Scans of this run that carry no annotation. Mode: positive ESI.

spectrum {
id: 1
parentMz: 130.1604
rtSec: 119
m/z, intensidade [%]
130.1592, 100
113.9630, 18
}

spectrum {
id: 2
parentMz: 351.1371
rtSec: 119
m/z, intensidade [%]
351.1361, 100
263.0786, 23
307.1125, 20
349.1795, 15
310.9210, 11
237.0624, 10
101.0601, 10
280.9118, 9
257.0638, 9
320.8847, 9
}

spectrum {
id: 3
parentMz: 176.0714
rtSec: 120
m/z, intensidade [%]
176.0704, 100
154.0575, 13
132.0446, 5
163.0309, 3
110.0366, 2
158.0050, 2
126.0441, 2
143.0439, 1
173.0143, 1
119.0382, 1
}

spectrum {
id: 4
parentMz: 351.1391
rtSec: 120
m/z, intensidade [%]
351.1384, 100
176.0673, 10
297.8954, 10
242.9305, 8
313.1173, 8
166.0853, 7
174.1110, 7
255.0658, 7
216.1534, 6
245.0118, 6
}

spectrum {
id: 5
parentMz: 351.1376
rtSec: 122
m/z, intensidade [%]
351.1353, 100
333.0849, 17
307.1186, 17
286.9831, 15
327.0534, 15
269.1354, 14
349.1825, 14
207.0553, 13
260.0265, 10
285.1185, 10
}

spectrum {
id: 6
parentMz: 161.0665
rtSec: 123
m/z, intensidade [%]
161.0653, 100
139.0520, 15
148.0600, 4
126.0427, 4
145.0188, 3
117.0383, 2
135.0477, 1
137.0111, 1
119.0036, 1
141.9591, 1
}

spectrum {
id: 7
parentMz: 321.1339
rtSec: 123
m/z, intensidade [%]
321.1313, 100
136.0775, 6
176.0733, 2
269.9038, 2
304.1549, 2
305.1510, 2
251.9171, 2
207.0954, 2
123.0816, 2
277.1239, 2
}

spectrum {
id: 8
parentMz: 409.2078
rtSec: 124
m/z, intensidade [%]
409.2066, 100
321.1191, 10
239.0283, 5
123.0434, 5
229.9473, 4
110.0704, 4
292.1409, 4
239.0528, 3
379.8607, 3
388.8805, 3
}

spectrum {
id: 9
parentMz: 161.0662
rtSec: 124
m/z, intensidade [%]
161.0651, 100
139.0525, 15
126.0440, 7
148.0566, 6
117.0377, 4
143.9972, 2
145.0179, 2
137.0096, 2
113.0356, 2
84.9583, 1
}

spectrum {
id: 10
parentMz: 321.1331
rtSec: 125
m/z, intensidade [%]
321.1321, 100
136.0772, 10
277.1044, 2
188.0764, 2
123.0476, 2
137.0786, 2
242.0855, 1
221.0696, 1
301.0880, 1
300.0164, 1
}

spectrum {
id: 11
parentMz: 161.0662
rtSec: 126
m/z, intensidade [%]
161.0656, 100
139.0522, 18
126.0443, 6
148.0580, 5
117.0390, 2
145.0236, 2
119.0047, 2
140.0558, 1
125.9851, 1
100.9922, 1
}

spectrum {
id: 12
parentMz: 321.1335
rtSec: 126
m/z, intensidade [%]
321.1318, 100
136.0767, 9
161.0686, 4
127.0432, 2
276.9597, 1
215.0955, 1
137.0730, 1
263.0135, 1
176.0707, 1
304.1495, 1
}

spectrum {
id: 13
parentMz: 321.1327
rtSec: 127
m/z, intensidade [%]
321.1305, 100
136.0746, 9
161.0665, 3
304.1593, 2
277.0963, 2
158.1169, 2
137.0763, 2
305.1610, 1
207.0554, 1
233.0718, 1
}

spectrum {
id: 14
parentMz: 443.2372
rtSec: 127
m/z, intensidade [%]
161.0654, 100
302.1494, 32
}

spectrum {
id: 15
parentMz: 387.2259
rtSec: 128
m/z, intensidade [%]
387.2226, 100
283.1794, 23
219.1258, 16
269.1579, 15
163.0919, 13
156.0550, 11
101.0593, 10
385.6723, 9
119.0748, 9
322.1286, 9
}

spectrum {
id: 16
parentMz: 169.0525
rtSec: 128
m/z, intensidade [%]
169.0500, 100
151.0391, 30
152.9490, 28
125.0266, 27
134.0545, 25
147.0334, 23
158.9737, 21
160.9889, 19
102.9701, 19
149.9587, 12
}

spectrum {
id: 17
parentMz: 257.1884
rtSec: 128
m/z, intensidade [%]
257.1868, 100
158.1180, 15
222.0615, 7
123.0842, 5
194.1567, 5
135.1129, 4
239.1286, 4
225.1729, 3
240.1276, 2
109.1026, 2
}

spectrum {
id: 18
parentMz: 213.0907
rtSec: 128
m/z, intensidade [%]
213.0892, 100
182.0714, 18
141.0462, 17
155.1013, 17
160.0558, 12
209.0890, 10
181.0341, 6
189.0561, 3
192.0985, 2
}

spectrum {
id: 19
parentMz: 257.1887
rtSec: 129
m/z, intensidade [%]
158.1202, 100
237.9518, 57
216.0643, 47
241.1515, 43
123.0848, 42
240.1219, 40
219.0598, 37
240.1524, 32
212.1295, 30
240.9931, 30
}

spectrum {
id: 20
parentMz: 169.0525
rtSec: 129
m/z, intensidade [%]
169.0508, 100
147.0397, 43
132.8985, 33
138.0298, 30
149.9365, 27
143.9821, 22
132.9456, 21
124.1225, 19
126.0273, 12
}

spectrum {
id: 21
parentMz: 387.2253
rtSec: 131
m/z, intensidade [%]
387.2253, 100
102.0626, 19
341.2324, 14
244.0493, 12
89.0600, 11
125.0833, 10
181.1055, 10
189.1214, 10
224.1221, 10
170.1186, 10
}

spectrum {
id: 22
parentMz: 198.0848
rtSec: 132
m/z, intensidade [%]
198.0832, 100
176.0697, 15
154.0574, 11
139.0557, 1
145.0190, 1
163.0644, 1
193.0307, 1
167.0699, 1
161.0665, 1
176.0003, 1
}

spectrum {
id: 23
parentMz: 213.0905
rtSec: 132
m/z, intensidade [%]
160.0580, 100
164.9268, 48
195.1246, 42
182.0708, 32
154.9540, 26
169.9523, 24
196.1156, 24
194.9436, 21
172.9765, 18
123.0390, 17
}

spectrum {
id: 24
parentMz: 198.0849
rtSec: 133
m/z, intensidade [%]
198.0837, 100
176.0705, 11
154.0587, 7
152.0596, 2
189.0405, 2
167.0708, 2
181.0414, 1
145.0526, 1
119.0026, 1
163.0306, 1
}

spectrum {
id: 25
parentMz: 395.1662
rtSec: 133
m/z, intensidade [%]
395.1648, 100
237.0636, 7
307.1011, 6
189.0446, 6
231.0501, 5
352.1298, 5
207.0528, 5
215.1385, 5
134.0650, 4
351.1305, 4
}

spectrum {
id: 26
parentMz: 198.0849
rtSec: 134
m/z, intensidade [%]
198.0838, 100
176.0692, 13
145.0520, 8
132.0464, 6
154.0582, 4
152.0596, 4
123.0389, 4
193.0384, 2
125.0352, 2
173.0890, 2
}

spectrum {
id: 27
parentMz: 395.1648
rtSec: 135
m/z, intensidade [%]
207.0587, 100
185.0847, 90
351.1384, 89
310.0527, 68
254.0120, 59
263.0430, 55
377.3823, 55
110.0708, 53
346.8771, 51
333.1228, 50
}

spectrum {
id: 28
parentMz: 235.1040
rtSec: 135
m/z, intensidade [%]
235.1024, 100
182.0692, 23
213.0885, 19
191.0733, 5
204.0854, 5
163.0268, 4
202.1118, 4
162.0544, 4
131.0406, 3
167.0728, 3
}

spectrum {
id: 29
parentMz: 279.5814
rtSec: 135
m/z, intensidade [%]
268.0701, 100
277.0784, 91
185.0768, 61
223.0520, 44
167.0807, 35
170.0600, 34
186.0820, 33
254.9593, 27
229.0234, 27
227.0232, 26
}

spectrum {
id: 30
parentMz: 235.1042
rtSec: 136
m/z, intensidade [%]
235.1020, 100
182.0718, 20
204.0846, 7
160.0563, 6
213.0898, 5
167.0606, 5
193.1382, 5
202.1095, 3
217.1287, 3
176.0710, 3
}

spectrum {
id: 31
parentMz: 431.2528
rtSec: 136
m/z, intensidade [%]
431.2521, 100
395.1589, 26
145.0876, 13
163.0960, 13
207.1216, 12
185.0840, 7
181.1029, 6
176.1039, 6
254.1344, 6
382.1409, 6
}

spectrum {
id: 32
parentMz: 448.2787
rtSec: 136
m/z, intensidade [%]
431.2482, 100
101.0584, 25
380.2051, 16
177.1134, 13
134.0871, 12
327.2033, 12
329.0949, 12
230.1096, 10
195.1272, 10
381.1710, 9
}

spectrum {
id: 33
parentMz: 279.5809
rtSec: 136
m/z, intensidade [%]
268.0715, 100
277.0789, 41
185.0819, 33
183.0794, 20
250.9212, 15
123.0393, 14
211.0599, 14
244.0634, 14
250.0629, 13
223.0550, 13
}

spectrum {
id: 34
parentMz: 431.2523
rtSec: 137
m/z, intensidade [%]
431.2497, 100
101.0600, 25
189.1120, 10
207.1225, 9
254.1349, 8
163.0962, 7
395.1620, 7
225.1399, 6
133.0870, 6
219.1209, 6
}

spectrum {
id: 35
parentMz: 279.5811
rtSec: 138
m/z, intensidade [%]
268.0688, 100
259.0706, 70
185.0860, 54
277.0717, 39
221.0087, 28
278.0794, 25
176.9998, 22
178.0662, 21
86.0960, 20
225.0081, 20
}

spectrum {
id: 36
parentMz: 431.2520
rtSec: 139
m/z, intensidade [%]
431.2465, 100
145.0836, 17
133.0849, 16
251.1475, 11
302.1279, 10
387.2242, 9
225.1355, 9
366.1574, 9
263.1454, 9
207.1274, 8
}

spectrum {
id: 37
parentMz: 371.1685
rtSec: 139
m/z, intensidade [%]
351.1597, 100
193.0651, 57
352.1659, 28
371.1644, 25
195.0629, 14
175.0540, 12
263.1086, 10
219.0823, 8
327.1986, 7
369.1712, 7
}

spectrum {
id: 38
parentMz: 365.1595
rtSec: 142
m/z, intensidade [%]
363.1642, 100
312.9063, 83
208.0615, 78
207.0552, 65
321.1187, 64
243.0081, 63
363.3129, 62
300.8722, 59
232.0714, 59
298.9457, 58
}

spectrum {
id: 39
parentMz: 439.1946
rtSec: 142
m/z, intensidade [%]
439.1943, 100
437.1967, 10
283.0830, 6
210.1132, 5
184.1339, 4
356.1470, 4
255.1452, 4
379.2029, 4
171.0813, 4
333.1191, 4
}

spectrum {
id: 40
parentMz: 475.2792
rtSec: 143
m/z, intensidade [%]
475.2737, 100
101.0612, 15
439.1911, 13
145.0885, 12
133.0869, 9
163.0961, 9
251.1514, 7
269.1598, 6
89.0618, 5
263.1517, 5
}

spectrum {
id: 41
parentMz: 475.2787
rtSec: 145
m/z, intensidade [%]
475.2752, 100
101.0591, 13
133.0847, 12
189.1124, 9
263.1498, 8
207.1243, 7
195.1217, 6
107.0665, 6
89.0601, 5
145.0892, 4
}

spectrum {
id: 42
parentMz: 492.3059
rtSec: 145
m/z, intensidade [%]
475.2723, 100
476.2820, 34
423.2200, 26
445.2032, 19
133.0844, 16
492.2993, 12
477.2789, 8
119.0704, 7
257.1208, 6
446.9959, 6
}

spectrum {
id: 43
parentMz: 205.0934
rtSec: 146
m/z, intensidade [%]
205.0915, 100
183.0780, 24
161.0647, 15
139.0528, 3
189.0439, 2
163.0284, 2
}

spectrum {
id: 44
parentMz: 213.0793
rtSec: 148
m/z, intensidade [%]
213.0776, 100
95.0855, 38
138.0316, 33
147.0360, 26
205.0137, 24
193.0702, 16
179.0008, 15
150.0171, 15
191.0668, 15
160.0534, 15
}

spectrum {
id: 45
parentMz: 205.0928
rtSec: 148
m/z, intensidade [%]
205.0911, 100
183.0782, 27
161.0650, 12
189.0443, 3
139.0518, 3
184.0821, 1
}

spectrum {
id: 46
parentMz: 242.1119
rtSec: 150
m/z, intensidade [%]
242.1098, 100
220.0958, 14
189.0755, 8
167.0624, 6
219.0549, 5
176.0692, 4
139.0491, 3
198.0882, 2
222.0707, 2
154.0579, 2
}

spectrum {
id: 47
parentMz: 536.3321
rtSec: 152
m/z, intensidade [%]
519.2990, 100
520.3056, 47
536.3297, 29
489.2262, 25
133.0865, 23
467.2485, 14
490.2264, 10
145.0868, 10
273.1340, 7
468.2595, 7
}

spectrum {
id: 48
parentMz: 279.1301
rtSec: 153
m/z, intensidade [%]
279.1274, 100
226.0983, 18
160.0582, 11
189.0783, 11
204.0854, 11
167.0683, 9
86.0966, 8
237.0680, 8
250.0827, 6
180.0770, 6
}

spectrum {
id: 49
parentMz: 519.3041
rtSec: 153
m/z, intensidade [%]
519.3015, 100
133.0861, 28
189.1135, 15
507.4926, 10
193.0653, 7
475.2995, 7
498.4841, 6
367.1067, 6
409.9958, 6
146.0325, 5
}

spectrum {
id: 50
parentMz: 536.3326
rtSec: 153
m/z, intensidade [%]
519.2991, 100
499.1411, 41
184.0554, 40
133.0873, 35
367.1215, 29
220.0916, 29
479.2430, 27
296.1146, 26
250.0909, 25
480.6683, 24
}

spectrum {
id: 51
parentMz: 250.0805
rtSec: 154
m/z, intensidade [%]
250.0800, 100
193.0645, 42
202.0668, 32
237.0271, 23
239.0605, 22
107.0481, 21
184.0558, 20
133.0499, 15
170.9965, 14
219.0206, 13
}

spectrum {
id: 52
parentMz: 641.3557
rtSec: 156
m/z, intensidade [%]
227.1051, 100
434.2288, 12
228.1080, 4
205.0948, 4
}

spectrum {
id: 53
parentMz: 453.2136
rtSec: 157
m/z, intensidade [%]
453.2094, 100
451.2113, 15
438.2415, 9
451.2789, 7
393.2074, 6
120.0776, 6
402.8733, 5
294.1216, 5
366.9843, 5
281.2301, 5
}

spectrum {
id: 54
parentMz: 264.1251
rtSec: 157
m/z, intensidade [%]
264.1233, 100
167.0648, 21
242.1095, 12
174.0711, 8
168.0667, 5
189.0425, 4
189.0797, 4
251.0840, 4
153.0527, 3
218.9550, 3
}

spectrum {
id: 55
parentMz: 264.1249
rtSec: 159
m/z, intensidade [%]
264.1245, 100
167.0656, 53
189.0790, 11
174.0801, 9
233.0684, 7
152.0596, 6
130.0493, 5
242.1060, 4
168.0690, 4
196.0830, 4
}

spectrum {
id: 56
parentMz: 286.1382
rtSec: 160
m/z, intensidade [%]
286.1366, 100
264.1255, 16
242.1134, 6
219.0542, 4
263.0791, 4
198.0907, 3
176.0711, 3
211.0885, 2
207.0537, 2
167.0670, 2
}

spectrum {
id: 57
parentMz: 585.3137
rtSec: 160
m/z, intensidade [%]
585.3104, 100
249.0423, 9
522.1826, 8
523.2718, 8
167.1095, 7
579.9487, 7
249.1138, 7
507.6147, 7
389.9864, 7
507.3616, 7
}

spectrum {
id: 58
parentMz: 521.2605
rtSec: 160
m/z, intensidade [%]
521.2588, 100
459.2826, 14
133.0852, 12
498.4910, 9
249.1193, 8
460.2965, 8
89.0578, 7
519.1966, 7
272.1047, 6
165.0328, 6
}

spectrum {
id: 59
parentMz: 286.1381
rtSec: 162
m/z, intensidade [%]
286.1374, 100
264.1251, 16
242.1081, 8
263.0852, 5
189.0751, 3
198.0768, 3
175.0238, 3
156.0040, 3
174.0802, 3
264.0782, 2
}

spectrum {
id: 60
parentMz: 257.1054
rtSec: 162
m/z, intensidade [%]
257.1033, 100
249.0432, 39
138.0336, 36
199.1122, 31
160.0458, 22
205.0157, 22
147.0379, 19
160.9961, 18
89.0594, 18
204.0806, 15
}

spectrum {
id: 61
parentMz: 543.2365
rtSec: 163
m/z, intensidade [%]
497.2269, 100
249.1174, 71
498.2334, 19
233.0697, 15
277.0941, 12
499.2339, 10
303.1168, 8
250.1173, 7
295.1084, 6
365.1548, 6
}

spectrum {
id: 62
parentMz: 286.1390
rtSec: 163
m/z, intensidade [%]
286.1383, 100
156.0121, 84
189.0788, 17
108.0431, 13
196.0845, 11
161.0651, 8
92.0496, 8
174.0708, 7
264.1202, 6
255.1083, 5
}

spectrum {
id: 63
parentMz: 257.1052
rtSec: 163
m/z, intensidade [%]
257.1043, 100
239.1543, 20
201.1248, 16
233.0470, 16
147.0338, 11
214.9323, 11
213.1116, 11
182.0521, 11
193.1377, 11
133.0907, 10
}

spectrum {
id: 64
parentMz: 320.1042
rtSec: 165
m/z, intensidade [%]
297.1257, 100
158.9968, 53
249.1145, 49
98.9751, 43
167.0681, 43
205.0948, 38
230.0786, 29
144.0777, 28
269.0163, 27
320.1041, 24
}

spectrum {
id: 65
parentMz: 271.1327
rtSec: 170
m/z, intensidade [%]
271.1298, 100
249.1149, 23
233.0674, 10
157.0813, 10
161.0611, 9
207.0551, 8
252.9728, 7
207.1103, 6
123.1193, 6
153.0706, 5
}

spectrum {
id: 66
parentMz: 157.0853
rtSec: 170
m/z, intensidade [%]
157.0836, 100
95.0882, 7
113.0321, 4
106.9694, 3
123.0813, 3
124.9728, 2
141.0912, 2
153.8921, 2
123.8729, 1
}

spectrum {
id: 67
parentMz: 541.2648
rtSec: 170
m/z, intensidade [%]
539.2640, 100
541.2720, 52
486.9872, 32
393.2116, 29
481.2530, 28
492.8006, 28
330.3853, 25
409.0892, 25
167.0711, 24
539.7411, 23
}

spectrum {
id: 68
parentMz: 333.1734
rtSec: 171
m/z, intensidade [%]
333.1719, 100
330.6698, 7
331.6666, 6
331.1640, 6
193.0706, 4
330.1667, 3
89.0600, 3
255.0404, 3
160.1359, 2
323.1783, 2
}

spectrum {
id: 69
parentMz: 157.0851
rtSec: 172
m/z, intensidade [%]
157.0833, 100
123.0804, 7
139.0610, 5
134.9449, 5
120.9819, 4
95.0836, 3
135.0485, 3
115.9666, 1
}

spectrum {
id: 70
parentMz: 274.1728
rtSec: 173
m/z, intensidade [%]
89.0593, 100
133.0870, 86
177.1103, 70
199.1299, 20
102.0679, 20
234.9506, 19
257.9644, 16
239.1466, 15
274.1738, 15
200.0519, 14
}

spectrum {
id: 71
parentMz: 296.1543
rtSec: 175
m/z, intensidade [%]
296.1534, 100
202.1080, 53
102.0949, 48
123.1193, 42
294.1486, 40
89.0649, 39
245.1420, 37
209.0718, 36
216.1204, 32
257.1110, 29
}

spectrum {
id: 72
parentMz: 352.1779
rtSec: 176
m/z, intensidade [%]
352.1753, 100
330.1663, 14
133.0860, 14
89.0595, 9
308.1504, 7
177.1126, 7
344.1881, 6
317.1558, 6
207.0530, 4
255.1199, 4
}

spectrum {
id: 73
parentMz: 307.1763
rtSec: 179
m/z, intensidade [%]
305.1572, 100
307.1796, 49
291.1592, 45
191.0634, 39
188.1136, 39
87.1011, 38
196.1321, 37
103.0452, 33
193.0616, 33
181.0572, 31
}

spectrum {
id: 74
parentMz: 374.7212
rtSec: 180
m/z, intensidade [%]
352.1800, 100
133.0863, 83
89.0631, 79
352.6772, 69
218.0954, 68
269.1530, 58
189.0796, 57
299.1403, 55
177.1066, 53
167.0649, 48
}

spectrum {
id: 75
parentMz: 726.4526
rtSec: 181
m/z, intensidade [%]
726.4485, 100
657.3692, 29
177.1175, 27
709.4214, 27
207.1314, 12
178.1208, 11
301.1078, 11
133.0838, 11
657.9447, 10
521.7711, 9
}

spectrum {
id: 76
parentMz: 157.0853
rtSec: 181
m/z, intensidade [%]
157.0838, 100
84.9581, 3
102.9721, 3
123.0772, 3
}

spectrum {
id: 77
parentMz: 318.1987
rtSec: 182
m/z, intensidade [%]
133.0862, 100
89.0602, 92
177.1127, 56
221.1402, 15
155.0982, 14
283.1760, 9
107.0722, 9
240.0855, 7
239.1494, 7
102.0691, 6
}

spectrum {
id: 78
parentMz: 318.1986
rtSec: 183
m/z, intensidade [%]
133.0859, 100
89.0602, 66
177.1117, 45
283.1707, 20
221.1382, 19
297.0945, 15
134.0911, 15
155.1014, 14
240.0813, 13
144.0680, 12
}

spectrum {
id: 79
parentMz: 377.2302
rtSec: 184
m/z, intensidade [%]
133.0847, 100
89.0598, 97
177.1115, 59
283.1783, 26
357.1795, 22
371.1993, 17
239.1456, 17
280.1634, 16
178.1128, 16
227.1385, 16
}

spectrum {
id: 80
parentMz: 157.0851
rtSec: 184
m/z, intensidade [%]
157.0836, 100
95.0866, 4
124.0359, 2
125.0513, 2
124.9703, 2
84.9586, 2
123.0820, 1
141.0901, 1
}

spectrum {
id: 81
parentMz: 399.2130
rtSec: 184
m/z, intensidade [%]
399.2110, 100
383.1529, 52
349.1880, 17
248.0861, 13
279.1052, 12
315.0930, 11
322.0868, 11
352.1846, 11
335.1388, 11
371.1519, 10
}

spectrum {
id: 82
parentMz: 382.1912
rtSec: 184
m/z, intensidade [%]
382.1900, 100
89.0587, 13
379.6831, 11
301.1782, 11
87.0428, 11
163.0726, 10
310.0905, 10
230.1079, 9
193.0818, 9
373.1957, 9
}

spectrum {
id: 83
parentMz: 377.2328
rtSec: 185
m/z, intensidade [%]
310.0919, 100
177.0914, 60
193.0847, 48
221.1152, 30
133.0876, 23
319.0948, 19
194.0869, 15
238.0744, 14
205.0599, 14
221.1479, 14
}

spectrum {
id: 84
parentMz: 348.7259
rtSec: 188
m/z, intensidade [%]
133.0857, 100
340.2043, 66
266.0824, 61
202.1071, 42
89.0596, 41
197.1057, 35
211.0754, 35
177.1104, 33
260.1050, 31
181.0968, 30
}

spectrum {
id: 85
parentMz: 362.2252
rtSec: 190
m/z, intensidade [%]
89.0605, 100
133.0867, 88
177.1124, 77
283.1746, 14
155.1010, 11
134.0881, 10
221.1411, 10
199.1239, 9
131.0701, 9
107.0705, 6
}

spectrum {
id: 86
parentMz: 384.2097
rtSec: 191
m/z, intensidade [%]
133.0864, 100
177.1131, 64
89.0604, 57
221.1401, 15
283.1754, 15
155.0995, 13
254.1404, 11
164.1048, 9
199.1271, 9
134.0904, 7
}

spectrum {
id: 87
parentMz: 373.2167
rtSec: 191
m/z, intensidade [%]
133.0874, 100
89.0581, 59
137.0617, 44
188.1055, 42
213.0486, 31
363.0573, 29
329.1378, 28
177.1102, 27
144.0746, 25
204.0786, 25
}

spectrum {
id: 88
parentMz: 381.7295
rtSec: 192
m/z, intensidade [%]
133.0861, 100
89.0600, 64
177.1132, 53
221.1371, 23
283.1768, 8
265.1657, 7
195.1212, 6
124.0796, 6
107.0722, 6
155.0992, 5
}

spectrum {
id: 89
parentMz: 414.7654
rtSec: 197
m/z, intensidade [%]
89.0603, 100
133.0875, 92
177.1128, 62
221.1398, 29
406.2453, 21
265.1689, 20
243.1500, 16
283.1744, 15
188.1028, 13
175.0997, 11
}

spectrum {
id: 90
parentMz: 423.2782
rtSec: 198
m/z, intensidade [%]
133.0863, 100
177.1111, 80
254.1355, 78
298.1354, 78
310.0946, 70
417.2452, 70
89.0581, 64
276.1561, 58
406.2471, 54
305.8145, 47
}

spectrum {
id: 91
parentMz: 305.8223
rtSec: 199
m/z, intensidade [%]
305.8202, 100
277.0965, 18
233.0718, 14
251.0821, 13
189.0433, 9
196.0858, 9
240.1135, 8
207.0541, 7
303.1143, 6
133.0849, 4
}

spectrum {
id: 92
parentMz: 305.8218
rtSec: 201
m/z, intensidade [%]
277.1650, 100
152.0979, 87
218.1564, 76
133.1195, 48
186.9509, 47
205.1731, 44
233.1370, 43
191.0930, 42
181.1171, 41
203.2234, 41
}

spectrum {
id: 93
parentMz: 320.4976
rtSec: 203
m/z, intensidade [%]
251.1436, 100
174.1178, 90
233.1297, 82
242.0007, 71
189.0893, 58
219.1681, 54
218.0162, 49
315.2352, 49
145.0886, 48
75.0633, 46
}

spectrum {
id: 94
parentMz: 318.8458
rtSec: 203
m/z, intensidade [%]
277.1712, 100
228.1868, 78
299.1777, 72
187.1090, 67
152.1004, 65
196.1363, 63
227.1606, 59
282.2922, 53
270.1899, 50
132.1383, 50
}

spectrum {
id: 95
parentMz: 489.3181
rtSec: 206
m/z, intensidade [%]
133.0869, 100
89.0589, 52
177.1103, 35
483.2786, 30
232.1303, 17
254.1429, 17
472.2852, 16
481.3017, 16
277.0948, 14
221.1387, 14
}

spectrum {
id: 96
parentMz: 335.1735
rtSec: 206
m/z, intensidade [%]
333.0623, 100
335.1703, 44
133.0862, 38
177.1137, 32
89.0593, 26
221.1400, 15
239.1543, 14
233.0759, 14
283.1764, 14
155.0956, 12
}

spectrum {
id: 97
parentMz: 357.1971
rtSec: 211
m/z, intensidade [%]
133.0867, 100
89.0598, 68
177.1126, 23
102.0670, 20
283.1728, 16
174.0716, 15
221.1405, 13
175.0946, 11
204.7786, 10
196.0847, 9
}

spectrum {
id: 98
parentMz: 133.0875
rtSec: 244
m/z, intensidade [%]
113.9642, 100
}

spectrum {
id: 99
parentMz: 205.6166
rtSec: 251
m/z, intensidade [%]
203.1152, 100
194.1099, 88
183.0393, 86
143.0571, 84
194.0923, 81
123.0456, 69
166.0265, 69
193.1677, 63
147.9972, 60
195.0630, 57
}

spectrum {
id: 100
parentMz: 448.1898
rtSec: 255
m/z, intensidade [%]
448.1881, 100
133.0864, 43
275.0060, 23
367.0249, 18
147.1008, 17
360.1682, 16
89.0620, 15
439.1770, 14
175.1487, 14
349.0170, 13
}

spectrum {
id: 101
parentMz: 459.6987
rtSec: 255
m/z, intensidade [%]
103.0757, 100
133.0870, 57
448.1873, 31
117.0917, 27
89.0623, 26
177.1100, 26
448.6916, 25
147.0997, 22
179.1297, 17
161.1175, 13
}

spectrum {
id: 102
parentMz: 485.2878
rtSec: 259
m/z, intensidade [%]
485.2855, 100
89.0594, 43
133.0819, 41
147.1038, 36
483.2952, 23
177.1127, 22
103.0763, 21
308.9245, 15
451.2654, 14
366.1835, 14
}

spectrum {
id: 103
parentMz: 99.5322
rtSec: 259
m/z, intensidade [%]
97.0266, 100
88.0220, 91
91.0267, 47
97.0795, 4
}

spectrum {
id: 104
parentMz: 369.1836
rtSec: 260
m/z, intensidade [%]
212.0724, 100
369.1883, 88
213.0746, 44
367.1557, 35
229.1254, 33
361.8673, 30
329.1846, 29
190.0452, 26
307.1868, 26
300.6920, 25
}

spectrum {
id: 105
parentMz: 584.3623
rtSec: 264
m/z, intensidade [%]
103.0743, 100
177.1111, 83
117.0914, 67
133.0864, 65
147.1041, 42
191.1273, 36
211.1187, 31
209.1415, 30
233.0694, 29
237.1297, 29
}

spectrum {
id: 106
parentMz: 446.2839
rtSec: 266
m/z, intensidade [%]
103.0752, 100
133.0866, 63
147.1012, 51
177.1105, 28
117.0918, 21
253.1605, 21
89.0601, 19
202.1171, 17
191.1312, 17
161.1195, 15
}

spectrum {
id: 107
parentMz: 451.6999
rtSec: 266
m/z, intensidade [%]
440.1886, 100
440.6936, 37
441.1925, 26
232.9995, 21
431.1861, 16
367.0146, 15
431.6797, 14
133.0873, 12
158.9973, 11
214.9885, 9
}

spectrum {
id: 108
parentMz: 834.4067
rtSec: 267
m/z, intensidade [%]
453.3393, 100
471.3469, 47
454.3433, 45
647.3766, 26
831.5220, 25
658.8583, 22
823.4433, 19
669.3618, 19
375.0527, 16
832.2852, 15
}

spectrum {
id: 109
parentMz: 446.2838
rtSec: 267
m/z, intensidade [%]
103.0769, 100
147.0999, 97
117.0946, 51
279.1916, 50
89.0605, 49
363.1994, 42
191.1283, 36
133.0871, 35
387.2422, 33
131.1080, 31
}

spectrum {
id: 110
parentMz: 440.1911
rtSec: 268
m/z, intensidade [%]
367.0179, 100
147.1085, 84
307.0039, 67
165.0197, 66
330.9925, 66
178.1227, 65
431.6889, 60
214.9837, 60
232.9901, 56
367.0533, 56
}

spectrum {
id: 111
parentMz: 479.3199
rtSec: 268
m/z, intensidade [%]
103.0759, 100
133.0885, 96
117.0915, 83
147.1052, 82
177.1087, 75
191.1293, 50
89.0592, 49
477.2973, 48
476.2666, 44
161.1183, 43
}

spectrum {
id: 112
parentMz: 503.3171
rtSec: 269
m/z, intensidade [%]
103.0760, 100
147.1022, 56
177.1125, 43
117.0909, 33
161.1160, 20
89.0585, 17
191.1297, 15
131.1058, 14
133.0887, 12
293.2043, 12
}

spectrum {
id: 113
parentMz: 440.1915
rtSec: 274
m/z, intensidade [%]
440.1873, 100
431.1854, 22
367.0168, 19
431.6889, 16
432.1862, 15
103.0761, 14
293.0219, 11
205.0046, 11
311.0316, 11
232.9967, 11
}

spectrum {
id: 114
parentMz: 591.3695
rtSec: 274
m/z, intensidade [%]
147.1031, 100
103.0775, 100
117.0906, 77
471.3437, 72
161.1220, 67
89.0625, 58
177.1166, 53
453.3434, 47
133.0892, 40
136.0887, 34
}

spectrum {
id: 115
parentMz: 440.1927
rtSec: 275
m/z, intensidade [%]
103.0768, 100
275.0022, 38
440.1959, 36
235.1662, 36
228.1844, 35
290.1520, 32
431.6800, 28
204.1268, 28
133.0886, 28
349.1622, 28
}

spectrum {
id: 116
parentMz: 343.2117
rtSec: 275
m/z, intensidade [%]
343.2104, 100
226.2190, 24
163.0728, 9
310.9618, 7
330.8947, 7
219.0622, 7
168.1464, 6
227.1401, 6
144.0577, 6
219.0167, 6
}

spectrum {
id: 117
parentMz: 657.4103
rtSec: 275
m/z, intensidade [%]
103.0765, 100
147.1019, 92
117.0900, 54
133.0839, 51
161.1180, 36
177.1137, 35
191.1255, 22
283.1752, 22
297.1936, 22
89.0584, 21
}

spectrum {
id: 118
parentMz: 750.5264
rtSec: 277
m/z, intensidade [%]
750.5224, 100
117.0918, 9
103.0780, 8
524.5231, 4
191.1319, 4
586.2753, 4
267.1846, 4
721.3596, 4
118.0941, 4
179.1322, 4
}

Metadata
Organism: Homo sapiens
MS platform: maXis
Study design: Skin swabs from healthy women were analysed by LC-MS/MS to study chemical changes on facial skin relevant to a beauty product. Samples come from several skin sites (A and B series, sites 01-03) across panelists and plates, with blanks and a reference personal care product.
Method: C18 reverse phase, ESI positive, maXis
Material: facial skin swab
Extract: ethanol-water 1:1
Clinical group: healthy
Data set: Shiseido skin samples
Repository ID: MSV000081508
